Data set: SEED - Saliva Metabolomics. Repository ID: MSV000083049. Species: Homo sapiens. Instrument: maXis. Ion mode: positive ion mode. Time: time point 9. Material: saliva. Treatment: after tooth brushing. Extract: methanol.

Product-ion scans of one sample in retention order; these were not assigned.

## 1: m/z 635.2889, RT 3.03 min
mass|Relative intensity
635.289|100
601.843|6
544.243|12
543.238|42
482.283|17
481.281|78
463.267|8
354.190|7
337.162|7
283.151|9
243.155|6
226.128|29
198.131|8
195.119|5
169.104|7
155.087|14
141.108|9
129.107|5
127.092|13
126.059|6
115.092|9
70.069|15

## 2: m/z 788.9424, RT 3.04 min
mass|Relative intensity
610.689|18
610.357|17
451.282|39
380.211|14
354.226|15
354.192|30
341.197|15
337.164|17
297.167|24
283.151|33
252.143|20
244.138|22
226.128|100
198.132|25
195.121|19
157.103|23
155.088|77
129.106|18
127.091|47
126.060|17
115.091|25
70.068|36

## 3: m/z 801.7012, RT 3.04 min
mass|Relative intensity
656.711|28
656.377|61
656.042|42
514.269|35
451.284|35
380.244|20
354.227|21
354.190|39
349.199|21
283.152|28
252.144|30
244.140|39
226.127|100
198.131|20
195.120|41
183.156|26
157.103|20
155.087|83
127.092|52
126.060|26
115.091|26
70.068|53

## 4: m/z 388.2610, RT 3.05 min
mass|Relative intensity
371.234|11
327.207|3
221.142|3
205.095|56
183.081|10
177.115|30
161.068|5
134.092|7
133.088|100
90.065|4
89.062|97
87.046|3

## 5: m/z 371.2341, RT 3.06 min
mass|Relative intensity
177.115|14
134.092|4
133.088|68
90.065|4
89.062|100
87.046|4

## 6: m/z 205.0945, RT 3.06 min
mass|Relative intensity
205.094|4
189.047|58
187.031|5
183.081|18
181.042|20
163.031|69
161.068|44
161.014|6
152.063|5
148.060|6
145.020|100
143.004|12
139.054|31
137.016|8
135.052|4
126.046|20
124.994|8
119.004|25
117.040|9
113.037|7
104.033|7
100.993|58

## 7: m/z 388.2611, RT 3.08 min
mass|Relative intensity
371.234|9
327.208|3
205.095|31
183.081|6
177.115|29
161.068|3
134.092|5
133.088|100
90.065|5
89.062|100
87.046|3

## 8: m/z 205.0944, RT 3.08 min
mass|Relative intensity
189.047|58
187.033|5
183.081|16
181.041|19
163.031|66
161.068|43
161.015|8
152.063|4
148.060|6
146.023|4
145.020|100
143.004|10
139.055|41
137.014|6
126.046|20
124.994|11
119.004|21
117.041|10
113.038|7
104.033|7
100.993|56
98.978|7

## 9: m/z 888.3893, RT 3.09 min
mass|Relative intensity
888.388|29
756.333|8
687.310|6
642.307|7
641.304|16
524.243|10
479.241|12
478.238|44
461.212|8
450.243|8
433.217|7
411.158|21
366.156|20
365.152|100
337.157|8
320.130|6
279.103|8
277.160|12
249.164|11
248.093|12
202.086|55
136.078|17

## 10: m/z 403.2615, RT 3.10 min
mass|Relative intensity
250.124|4
203.142|14
201.126|19
199.184|4
174.134|10
173.131|100
136.078|7
128.109|4
87.102|3
86.098|46

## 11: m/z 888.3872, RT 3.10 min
mass|Relative intensity
888.388|23
756.328|7
687.313|6
642.304|6
641.301|17
524.242|10
479.239|12
478.237|43
450.242|8
433.215|8
411.157|21
366.154|22
365.152|100
337.157|8
279.102|7
277.160|13
249.163|13
248.092|12
226.124|6
202.085|58
136.078|21
133.063|6

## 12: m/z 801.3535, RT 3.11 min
mass|Relative intensity
801.349|16
554.268|10
524.241|15
411.158|27
392.203|30
391.204|100
373.193|8
363.206|9
279.107|21
278.118|94
277.161|12
251.124|15
250.123|86
249.163|14
248.092|28
233.097|9
226.122|21
155.083|16
136.078|26
133.064|11
127.089|10
86.098|12

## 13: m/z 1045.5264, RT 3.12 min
mass|Relative intensity
946.499|17
945.492|36
747.388|15
733.374|13
496.267|17
495.263|61
451.237|39
380.234|11
354.183|42
340.203|13
323.176|10
297.160|25
283.144|23
270.149|32
266.155|10
226.122|55
214.129|14
213.127|100
198.126|13
155.084|23
127.089|13
115.088|13

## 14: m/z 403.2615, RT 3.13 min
mass|Relative intensity
349.186|5
254.164|5
250.121|4
249.128|4
233.170|3
226.125|7
204.150|5
203.142|21
201.127|24
176.115|3
174.136|16
173.131|100
156.082|5
136.079|10
129.103|4
128.110|4
120.084|5
110.073|13
87.058|3
86.098|53
70.065|5

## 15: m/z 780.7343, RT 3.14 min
mass|Relative intensity
747.391|17
495.261|34
452.241|15
451.237|49
354.184|32
323.174|19
297.159|25
283.145|38
270.149|34
252.138|16
226.123|81
213.127|100
203.106|33
198.126|16
195.115|20
157.099|15
155.084|82
127.089|42
126.056|19
115.088|26
84.047|16
70.067|30

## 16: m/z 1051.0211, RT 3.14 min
mass|Relative intensity
1051.030|18
967.472|36
945.493|21
632.315|28
495.261|65
451.236|32
380.230|27
354.181|51
297.160|30
283.145|27
270.149|24
243.149|21
226.122|88
213.126|100
204.091|22
198.126|27
157.099|22
155.084|48
127.087|25
126.057|21
115.089|17
70.066|21

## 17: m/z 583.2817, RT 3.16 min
mass|Relative intensity
583.282|18
463.257|20
441.157|12
396.651|16
389.163|10
345.138|7
257.081|17
226.126|13
213.058|20
170.034|10
169.100|8
169.029|86
167.117|7
136.074|6
133.088|46
129.105|17
127.090|7
125.002|100
110.072|8
98.985|6
89.061|22
70.067|12

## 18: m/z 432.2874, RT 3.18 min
mass|Relative intensity
415.261|12
227.108|38
221.142|5
205.095|5
178.119|3
177.115|32
134.092|8
133.088|100
90.065|4
89.062|78
87.046|4

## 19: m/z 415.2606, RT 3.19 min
mass|Relative intensity
177.115|21
134.092|6
133.088|90
90.065|5
89.062|100
87.046|5

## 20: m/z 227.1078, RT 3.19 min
mass|Relative intensity
227.108|14
225.068|6
207.057|56
205.094|18
189.047|82
187.031|6
183.081|32
181.042|24
163.031|75
161.067|63
161.015|5
148.059|12
145.020|100
143.003|9
139.054|33
137.014|7
126.046|16
124.992|5
119.004|26
117.040|9
113.038|4
100.993|40

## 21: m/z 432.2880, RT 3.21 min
mass|Relative intensity
415.261|10
227.109|13
221.142|4
178.119|3
177.115|30
134.092|8
133.089|100
90.065|5
89.062|89
87.046|4

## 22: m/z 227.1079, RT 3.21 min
mass|Relative intensity
227.108|11
225.068|8
207.058|62
205.093|11
190.050|5
189.047|84
187.030|10
183.081|18
181.042|30
163.031|90
161.068|51
148.060|8
145.020|100
143.005|8
139.054|32
126.046|18
124.994|12
119.003|35
117.040|8
113.039|8
104.033|6
100.993|60

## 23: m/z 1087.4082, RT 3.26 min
mass|Relative intensity
1059.764|22
921.328|29
921.160|34
920.993|60
920.826|67
920.660|76
920.492|52
820.781|23
796.356|22
697.288|40
582.258|40
453.215|26
380.235|45
340.167|25
339.171|21
283.144|64
226.121|100
198.127|30
155.084|38
129.104|29
127.088|24
70.067|23

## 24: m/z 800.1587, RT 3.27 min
mass|Relative intensity
689.872|19
679.359|17
662.367|30
582.263|21
477.280|24
380.233|56
380.203|35
354.182|22
323.176|18
283.181|33
283.144|90
266.118|32
252.138|23
226.122|100
198.127|28
195.116|29
155.083|49
129.104|34
127.088|37
126.056|29
115.088|35
70.066|44

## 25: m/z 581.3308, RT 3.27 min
mass|Relative intensity
544.281|8
529.321|7
424.273|9
407.246|5
358.723|7
358.220|15
327.219|27
310.194|15
309.694|34
299.224|8
295.698|7
280.142|14
279.138|100
266.156|6
261.167|37
247.169|12
214.133|15
213.141|9
199.142|4
197.107|8
195.116|8
70.067|11

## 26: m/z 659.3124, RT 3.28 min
mass|Relative intensity
478.236|7
433.215|5
366.153|11
365.151|53
337.156|6
320.129|12
295.170|6
277.158|8
249.164|14
203.088|10
202.085|100
185.059|8
174.089|8
157.063|7
137.082|4
136.078|36
115.052|4
86.098|3

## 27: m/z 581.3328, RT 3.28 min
mass|Relative intensity
544.285|7
529.320|9
521.328|5
424.273|7
407.247|5
358.726|6
358.222|11
335.211|5
327.219|32
310.195|16
309.694|38
295.696|8
280.143|20
279.138|100
266.154|6
261.167|39
247.169|14
214.133|13
213.143|7
197.108|7
195.115|11
70.066|13

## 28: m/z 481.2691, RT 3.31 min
mass|Relative intensity
481.270|100
249.121|5
227.108|1

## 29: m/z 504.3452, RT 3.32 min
mass|Relative intensity
504.341|18
484.248|13
483.244|53
460.286|7
459.285|21
351.162|5
307.137|15
263.111|14
221.142|5
219.083|17
195.064|53
193.068|60
177.114|38
175.098|7
175.058|36
149.041|11
134.090|7
133.088|100
125.020|7
110.074|8
90.065|6
89.061|49

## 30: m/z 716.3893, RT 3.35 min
mass|Relative intensity
716.388|29
628.343|24
627.340|61
609.329|29
514.256|71
501.316|26
500.312|78
497.247|30
496.245|99
486.260|25
478.233|37
468.250|24
411.264|44
401.170|30
383.269|29
383.160|78
365.150|60
298.179|100
280.169|97
185.094|72
167.083|68
157.099|30

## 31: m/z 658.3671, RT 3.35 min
mass|Relative intensity
658.367|7
578.345|7
544.280|14
519.804|6
519.302|8
481.293|10
453.297|7
435.758|12
435.259|21
387.232|21
386.730|41
372.734|9
368.207|13
338.706|18
338.204|34
330.189|10
324.207|15
280.140|18
279.137|100
233.132|6
195.115|8
70.067|8

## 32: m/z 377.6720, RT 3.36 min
mass|Relative intensity
353.152|24
351.099|59
333.143|35
319.153|22
311.137|37
310.145|31
298.140|28
295.142|73
286.136|27
268.068|36
267.108|38
262.092|36
249.130|25
248.096|28
242.098|28
239.088|34
225.118|25
186.083|25
174.072|26
120.083|47
110.072|35
86.098|100

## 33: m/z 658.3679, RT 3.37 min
mass|Relative intensity
544.279|15
519.304|7
481.295|9
453.299|11
435.757|10
435.258|21
387.232|20
386.730|44
368.207|15
338.704|17
338.203|40
330.689|6
330.189|17
324.206|15
282.164|7
280.140|17
279.136|100
266.153|6
233.134|10
195.116|11
126.057|7
70.066|13

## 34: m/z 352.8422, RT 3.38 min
mass|Relative intensity
310.663|4
310.159|8
277.144|6
242.128|6
241.131|6
225.100|24
212.116|4
209.103|4
208.074|9
207.090|8
198.112|4
197.105|11
179.095|8
166.063|4
157.110|5
152.083|9
120.082|36
112.087|7
110.072|100
95.062|4
93.047|7
70.066|14

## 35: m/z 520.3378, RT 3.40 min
mass|Relative intensity
504.315|4
503.311|14
271.133|32
221.141|7
178.117|4
177.114|37
175.098|3
134.091|8
133.087|100
131.072|4
90.064|3
89.061|64
87.045|5

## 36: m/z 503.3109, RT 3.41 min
mass|Relative intensity
177.114|26
134.091|8
133.087|100
131.072|4
90.064|5
89.061|88
87.045|7

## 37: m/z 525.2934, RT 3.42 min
mass|Relative intensity
525.295|100
271.133|2

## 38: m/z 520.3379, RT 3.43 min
mass|Relative intensity
504.314|3
503.310|13
271.133|10
221.141|6
178.118|4
177.114|37
175.098|3
134.091|8
133.087|100
131.072|4
90.064|3
89.061|67
87.045|5

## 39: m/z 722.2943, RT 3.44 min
mass|Relative intensity
585.235|5
471.189|7
422.171|6
411.154|14
336.122|16
279.100|23
278.115|5
277.158|10
251.105|17
249.162|8
248.090|41
233.096|7
231.064|30
230.079|9
221.092|8
213.052|13
185.057|6
137.080|9
136.077|100
133.062|39
87.056|5
86.098|9

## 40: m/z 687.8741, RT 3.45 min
mass|Relative intensity
687.873|100
632.328|3
631.831|4
631.330|7
618.319|5
497.262|2
496.760|5
481.291|5
480.287|16
434.237|5
384.239|2
383.231|5
358.191|3
286.181|4
268.142|5
252.137|3
240.149|2
229.158|13
228.100|2
195.116|2
155.082|3
70.066|2

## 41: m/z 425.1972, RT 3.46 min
mass|Relative intensity
423.252|4
422.246|9
420.190|7
375.166|5
292.128|19
275.102|8
264.137|6
258.081|8
247.112|11
239.114|5
232.127|5
202.084|5
182.103|6
181.100|22
169.025|6
166.086|13
137.079|12
136.077|100
120.082|30
110.073|6
103.056|9
101.073|5

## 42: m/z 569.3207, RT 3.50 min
mass|Relative intensity
569.322|100
293.147|2
133.087|1
89.061|1

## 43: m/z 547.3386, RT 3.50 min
mass|Relative intensity
221.142|4
178.118|3
177.114|30
175.099|4
134.091|8
133.088|100
131.072|5
90.065|4
89.061|77
87.045|7

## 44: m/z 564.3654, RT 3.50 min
mass|Relative intensity
564.364|3
548.342|5
547.338|18
293.147|11
265.168|3
221.141|8
178.118|4
177.114|42
175.099|5
134.091|8
133.088|100
131.072|4
90.064|3
89.061|57
87.046|5

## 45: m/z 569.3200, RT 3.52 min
mass|Relative intensity
569.321|100
133.087|1

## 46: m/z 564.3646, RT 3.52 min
mass|Relative intensity
548.341|5
547.338|16
265.167|3
221.141|8
178.118|4
177.114|41
175.098|4
134.091|8
133.087|100
131.071|5
90.065|3
89.061|62
87.045|6

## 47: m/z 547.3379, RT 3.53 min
mass|Relative intensity
178.117|3
177.114|27
175.098|3
134.091|7
133.087|100
131.072|5
90.064|5
89.061|93
87.045|9

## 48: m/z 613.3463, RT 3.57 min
mass|Relative intensity
613.347|100
315.159|1
133.087|1
89.061|1

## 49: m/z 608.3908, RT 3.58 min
mass|Relative intensity
608.390|6
592.367|7
591.364|21
315.160|7
265.167|4
221.140|9
178.117|4
177.114|44
175.098|5
134.091|8
133.087|100
131.072|6
89.061|51
87.045|5

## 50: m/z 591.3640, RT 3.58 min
mass|Relative intensity
221.140|4
177.114|32
175.098|4
134.091|8
133.087|100
131.072|5
90.064|4
89.061|70
87.045|7

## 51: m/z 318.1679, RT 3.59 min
mass|Relative intensity
316.160|32
315.661|100
278.103|27
277.099|41
252.088|13
251.082|43
234.075|27
233.073|72
207.056|48
196.088|14
190.048|19
189.046|70
181.040|16
174.075|12
163.030|47
161.067|21
145.019|50
139.054|12
120.049|16
111.042|13
100.992|13
89.061|12

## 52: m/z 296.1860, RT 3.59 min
mass|Relative intensity
177.113|9
133.087|33
124.082|3
102.069|11
89.061|100
87.046|8
80.056|11
73.030|49
71.051|3

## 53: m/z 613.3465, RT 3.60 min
mass|Relative intensity
613.347|100
133.087|1

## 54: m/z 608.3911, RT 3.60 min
mass|Relative intensity
608.390|6
592.367|6
591.364|20
265.167|4
221.140|9
178.118|4
177.114|42
175.098|5
134.091|7
133.087|100
131.071|5
89.061|57
87.045|6

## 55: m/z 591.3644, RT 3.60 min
mass|Relative intensity
221.140|4
177.114|28
175.098|5
134.091|7
133.087|100
131.072|5
90.064|4
89.061|76
87.045|9

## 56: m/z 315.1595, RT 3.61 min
mass|Relative intensity
315.159|100
293.146|62
277.099|80
271.134|21
251.082|51
240.115|17
233.072|92
218.102|25
207.056|82
205.091|33
196.088|28
189.046|81
183.081|27
181.043|18
174.074|35
163.028|34
161.067|43
152.060|17
145.019|57
139.053|24
100.993|15
89.061|20

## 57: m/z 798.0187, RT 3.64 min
mass|Relative intensity
779.420|63
779.087|54
501.779|46
501.276|86
437.247|57
310.216|59
283.142|53
257.127|45
243.111|44
240.100|60
226.121|98
211.146|100
195.114|49
186.089|45
183.151|73
155.084|84
127.088|84
126.056|61
110.072|64
101.072|84
84.046|71
70.066|86

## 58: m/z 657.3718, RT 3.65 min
mass|Relative intensity
657.373|100
133.087|1
89.061|1

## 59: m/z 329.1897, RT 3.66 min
mass|Relative intensity
287.149|4
221.142|4
217.104|3
177.113|34
144.076|7
133.087|64
131.072|4
102.069|5
90.063|6
89.061|100
87.046|7
73.029|7

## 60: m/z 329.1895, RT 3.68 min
mass|Relative intensity
287.146|5
217.108|3
177.114|34
144.075|7
133.087|46
131.069|8
110.073|5
90.064|6
89.061|100
87.045|7
73.029|4
